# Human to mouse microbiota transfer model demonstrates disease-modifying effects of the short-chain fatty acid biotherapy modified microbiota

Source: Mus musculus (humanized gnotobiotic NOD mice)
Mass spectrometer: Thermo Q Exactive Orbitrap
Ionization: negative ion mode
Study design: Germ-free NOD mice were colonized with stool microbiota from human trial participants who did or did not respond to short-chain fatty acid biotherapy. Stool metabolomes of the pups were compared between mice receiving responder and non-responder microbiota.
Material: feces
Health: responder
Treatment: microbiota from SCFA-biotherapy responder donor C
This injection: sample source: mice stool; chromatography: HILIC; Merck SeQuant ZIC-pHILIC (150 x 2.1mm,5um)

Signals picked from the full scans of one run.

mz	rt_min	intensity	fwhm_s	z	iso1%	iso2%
312.1219	5.48	3.0e5	19	-	-	-
143.0350	5.48	2.9e5	8	-	-	-
267.1235	5.49	6.4e5	62	-	-	-
367.1614	5.51	3.5e5	5	-	-	-
202.0180	5.52	5.0e5	29	-	-	-
233.0462	5.54	3.0e5	6	-	-	-
298.0929	5.55	3.2e5	19	-	-	-
359.1250	5.55	3.1e5	14	-	-	-
281.0458	5.55	2.9e5	20	-	-	-
107.0607	5.55	2.8e5	12	-	-	-
323.1254	5.57	3.7e5	20	-	-	-
94.9805	5.58	1.5e6	125	-	-	-
362.1239	5.58	3.4e5	43	-	-	-
114.9897	5.58	3.0e5	37	-	-	-
387.1553	5.58	2.8e5	5	-	-	-
166.0546	5.60	9.8e5	116	-	-	-
298.0695	5.61	4.8e5	65	-	-	-
338.0895	5.61	3.2e5	15	-	-	-
315.0713	5.61	2.8e5	25	-	-	-
314.1372	5.63	3.6e5	52	-	-	-
320.0776	5.64	4.0e5	13	-	-	-
255.0179	5.66	3.6e5	23	-	-	-
184.9679	5.66	3.1e5	16	-	-	-
265.1195	5.67	2.8e5	16	-	-	-
307.0714	5.69	4.7e5	13	-	-	-
150.0560	5.69	2.7e5	11	-	-	-
112.9756	5.72	4.0e5	27	-	-	-
536.3664	5.72	3.9e5	19	-	-	-
491.2619	5.72	2.9e5	14	-	-	-
315.0985	5.75	4.7e5	20	-	-	-
199.1702	5.75	2.9e5	7	-	-	-
517.3528	5.77	1.1e6	58	-	-	-
305.1255	5.77	8.0e5	16	-	-	-
163.0399	5.78	4.4e5	24	-	-	-
112.9985	5.80	5.4e5	23	-	-	-
385.0921	5.80	4.1e5	15	-	-	-
355.1025	5.80	3.5e5	10	-	-	-
315.0513	5.80	3.2e5	23	-	-	-
358.1408	5.80	3.2e5	7	-	-	-
269.1149	5.80	2.8e5	16	-	-	-
